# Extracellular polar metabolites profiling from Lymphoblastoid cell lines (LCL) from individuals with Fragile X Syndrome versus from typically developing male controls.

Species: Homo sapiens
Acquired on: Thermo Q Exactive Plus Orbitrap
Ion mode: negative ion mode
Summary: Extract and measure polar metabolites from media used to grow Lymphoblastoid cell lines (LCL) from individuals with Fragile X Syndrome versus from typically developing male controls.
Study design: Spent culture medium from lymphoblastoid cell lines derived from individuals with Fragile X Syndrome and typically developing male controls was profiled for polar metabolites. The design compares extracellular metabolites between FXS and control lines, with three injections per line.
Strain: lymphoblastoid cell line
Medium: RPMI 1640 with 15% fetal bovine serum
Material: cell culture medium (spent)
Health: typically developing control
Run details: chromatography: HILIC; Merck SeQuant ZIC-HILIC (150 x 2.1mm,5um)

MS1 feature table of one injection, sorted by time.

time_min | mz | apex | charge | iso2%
8.08 | 247.059 | 1.3e5 | - | -
8.08 | 148.990 | 1.2e5 | - | -
8.08 | 118.979 | 1.0e5 | - | -
8.08 | 239.140 | 1.0e5 | - | -
8.08 | 387.165 | 7.6e4 | - | -
8.08 | 341.040 | 7.5e4 | - | -
8.08 | 213.186 | 6.4e4 | - | -
8.08 | 316.116 | 6.3e4 | - | -
8.08 | 185.111 | 6.2e4 | - | -
8.08 | 306.936 | 5.6e4 | - | -
8.08 | 158.126 | 5.0e4 | - | -
8.08 | 112.015 | 4.9e4 | - | -
8.08 | 256.095 | 1.1e5 | 1 | -
8.10 | 220.101 | 3.9e5 | - | -
8.10 | 211.082 | 3.7e5 | - | -
8.10 | 265.148 | 2.0e5 | - | -
8.10 | 298.102 | 9.0e4 | - | -
8.10 | 239.115 | 8.6e4 | - | -
8.10 | 387.152 | 8.3e4 | - | -
8.10 | 135.970 | 8.1e4 | - | -
8.10 | 162.892 | 6.2e4 | - | -
8.10 | 489.001 | 2.6e5 | - | -
8.10 | 367.130 | 1.9e5 | - | -
8.10 | 242.080 | 1.7e5 | - | -
8.10 | 383.065 | 9.8e4 | - | -
8.10 | 221.012 | 6.5e4 | - | -
8.12 | 424.032 | 4.4e5 | 1 | 5
8.12 | 237.124 | 4.4e5 | - | -
8.12 | 115.039 | 3.4e5 | - | -
8.12 | 139.003 | 2.2e5 | - | -
8.12 | 123.008 | 1.9e5 | - | -
8.12 | 205.035 | 1.8e5 | - | -
8.12 | 297.153 | 1.7e5 | - | -
8.12 | 197.021 | 1.6e5 | - | -
8.12 | 300.040 | 1.3e5 | - | -
8.12 | 115.002 | 1.3e5 | - | -
8.12 | 307.085 | 1.2e5 | - | -
8.12 | 205.052 | 1.2e5 | - | -
8.12 | 398.135 | 1.0e5 | - | -
8.12 | 81.033 | 8.8e4 | - | -
8.12 | 103.998 | 7.8e4 | - | -
8.12 | 482.004 | 6.9e4 | - | -
8.12 | 155.058 | 6.5e4 | - | -
8.12 | 91.930 | 6.3e4 | - | -
8.12 | 386.120 | 6.2e4 | - | -
8.12 | 313.122 | 4.9e4 | - | -
8.13 | 400.135 | 5.5e4 | - | -
8.15 | 114.933 | 4.3e5 | - | -
8.15 | 486.000 | 2.8e5 | - | -
8.15 | 118.926 | 2.8e5 | - | -
8.15 | 445.083 | 2.5e5 | 1 | -
8.15 | 248.080 | 2.1e5 | - | -
8.15 | 176.038 | 1.7e5 | - | -
8.15 | 86.032 | 1.6e5 | - | -
8.15 | 147.029 | 1.6e5 | - | -
8.15 | 85.998 | 1.3e5 | - | -
8.15 | 370.113 | 1.3e5 | - | -
8.15 | 417.188 | 1.2e5 | 1 | -
8.15 | 270.003 | 1.0e5 | - | -
8.15 | 263.125 | 9.6e4 | - | -
8.15 | 534.220 | 8.8e4 | 3 | -
8.15 | 178.049 | 8.4e4 | - | -
8.15 | 78.958 | 8.1e4 | - | -
8.15 | 268.104 | 7.9e4 | - | -
8.15 | 138.019 | 7.0e4 | - | -
8.15 | 146.045 | 6.4e4 | - | -
8.15 | 94.037 | 5.7e4 | - | -
8.15 | 227.114 | 5.0e4 | - | -
8.15 | 365.052 | 5.2e4 | - | -
8.15 | 329.097 | 5.1e4 | - | -
8.15 | 340.203 | 4.8e4 | - | -
8.17 | 159.029 | 3.7e5 | - | -
8.17 | 110.023 | 3.6e5 | - | -
8.17 | 399.131 | 2.8e5 | - | -
8.17 | 102.026 | 2.7e5 | - | -
8.17 | 554.158 | 2.5e5 | - | -
8.17 | 304.978 | 2.4e5 | - | -
8.17 | 227.992 | 2.0e5 | - | -
8.17 | 180.087 | 1.9e5 | - | -
8.17 | 105.018 | 1.7e5 | - | -
8.17 | 385.116 | 1.6e5 | - | -
8.17 | 269.088 | 1.4e5 | - | -
8.17 | 357.152 | 1.3e5 | - | -
8.17 | 360.123 | 1.1e5 | - | -
8.17 | 228.990 | 1.1e5 | - | -
8.17 | 322.113 | 1.1e5 | - | -
8.17 | 207.050 | 1.0e5 | - | -
8.17 | 403.102 | 9.3e4 | - | -
8.17 | 110.071 | 9.3e4 | - | -
8.17 | 335.095 | 9.0e4 | - | -
8.17 | 346.056 | 8.8e4 | - | -
8.17 | 227.104 | 8.4e4 | - | -
8.17 | 323.079 | 8.1e4 | - | -
8.17 | 366.050 | 7.7e4 | - | -
8.17 | 350.049 | 7.2e4 | - | -
8.17 | 264.073 | 7.2e4 | - | -
8.17 | 134.891 | 6.4e4 | - | -
8.17 | 217.072 | 5.5e4 | - | -
8.17 | 384.119 | 5.0e4 | - | -
8.17 | 303.936 | 4.8e4 | - | -
